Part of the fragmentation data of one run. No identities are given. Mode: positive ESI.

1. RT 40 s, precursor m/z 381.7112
msms = [(84.0809, 15), (86.0984, 7), (91.0528, 15), (110.0702, 10), (119.0478, 10), (129.0629, 8), (129.1025, 38), (136.0748, 100), (137.0800, 9), (147.0433, 6), (156.0773, 9), (181.0972, 17), (215.1388, 10), (216.1456, 6), (235.1418, 10), (239.1479, 7), (264.1310, 7), (275.1039, 6)]

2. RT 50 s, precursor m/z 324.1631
msms = [(86.0950, 11), (112.0866, 23), (120.0804, 23), (164.0927, 36), (178.0917, 15), (183.1242, 14), (183.1491, 26), (195.0773, 9), (200.1494, 22), (210.0896, 100), (213.0860, 19), (229.1549, 34), (255.1067, 10), (269.1609, 28), (272.1364, 89), (273.1375, 14), (292.1633, 55), (301.1587, 13)]

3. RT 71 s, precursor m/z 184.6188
msms = [(83.0606, 5), (86.0964, 23), (93.0447, 6), (110.0719, 100), (111.0744, 8), (132.1010, 8), (138.0651, 10), (156.0758, 7), (166.0628, 8)]

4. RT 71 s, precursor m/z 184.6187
msms = [(83.0617, 7), (86.0954, 15), (93.0473, 5), (110.0714, 100), (132.1026, 4), (138.0667, 15), (156.0744, 11), (166.0605, 11)]

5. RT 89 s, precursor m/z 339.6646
msms = [(84.0433, 12), (110.0712, 12), (115.0846, 8), (130.0478, 13), (147.0756, 20), (165.0768, 14), (189.0760, 11), (190.0612, 52), (191.0600, 9), (193.0714, 16), (217.0725, 23), (227.0999, 23), (235.0836, 100), (236.0808, 8), (244.1271, 37), (304.1002, 32), (305.1090, 9), (322.1139, 50)]

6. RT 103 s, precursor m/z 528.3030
msms = [(86.0981, 9), (127.0841, 15), (129.1012, 23), (155.0831, 13), (183.1497, 41), (211.1417, 15), (217.1187, 72), (240.1372, 10), (244.1341, 14), (268.1712, 10), (312.1917, 100), (313.1938, 15), (318.1675, 42), (339.2018, 13), (375.1844, 9), (438.2333, 10), (438.2735, 10), (528.3089, 61)]

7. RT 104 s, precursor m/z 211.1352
msms = [(84.9613, 39), (95.0581, 42), (98.0575, 33), (114.0820, 47), (115.0875, 32), (116.0734, 36), (120.0795, 97), (138.1219, 28), (141.1043, 29), (153.1091, 31), (162.0195, 28), (164.9834, 28), (167.0151, 32), (167.0732, 36), (167.1562, 32), (175.1256, 100), (183.1311, 38), (197.1309, 39)]

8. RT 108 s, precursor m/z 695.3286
msms = [(127.0840, 27), (158.0927, 18), (171.0763, 21), (173.0905, 22), (265.1315, 15), (294.9562, 16), (310.1519, 19), (363.0397, 13), (391.2055, 14), (472.1834, 15), (528.2459, 13), (554.2676, 15), (562.7214, 18), (582.8073, 13), (583.2000, 13), (590.6885, 13), (628.2139, 15), (695.3302, 100)]

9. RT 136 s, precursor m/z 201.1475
msms = [(86.0964, 100), (87.1021, 9), (112.0861, 12), (115.0884, 11), (127.1027, 5), (175.1203, 17), (185.1015, 11)]

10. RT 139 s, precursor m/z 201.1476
msms = [(86.0957, 100), (98.0580, 4), (112.0824, 6), (113.0894, 5), (115.0879, 7), (116.0768, 4), (132.1044, 15), (157.0965, 4), (175.1168, 17), (182.0778, 4), (185.1113, 5), (194.1150, 5), (201.1503, 4)]

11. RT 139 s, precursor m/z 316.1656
msms = [(86.0963, 4), (104.0527, 19), (112.0867, 13), (141.1032, 4), (183.1241, 10), (183.1478, 4), (188.0945, 21), (195.0772, 4), (200.1509, 16), (202.0908, 5), (213.0873, 10), (227.1135, 6), (229.1550, 40), (255.1101, 7), (272.1357, 100), (273.1384, 11), (292.1646, 6)]

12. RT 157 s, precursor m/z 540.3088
msms = [(86.0970, 25), (141.1019, 8), (155.1181, 13), (183.1118, 8), (183.1499, 12), (200.1392, 70), (201.1422, 8), (211.1456, 8), (215.1393, 100), (216.1433, 12), (228.1340, 20), (308.1975, 8), (316.1863, 8), (336.1544, 7), (391.2362, 5), (409.2464, 9), (417.7391, 13), (537.3020, 6)]

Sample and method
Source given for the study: Homo sapiens
Acquired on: maXis
Extract: SPE, 100% methanol elution
Strain: Rhodococcus erythropolis SK121
Medium: brain heart infusion broth
Setting: aerobic
Method: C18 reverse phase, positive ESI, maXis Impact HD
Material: culture supernatant
Dataset: HMP cultures full set
MassIVE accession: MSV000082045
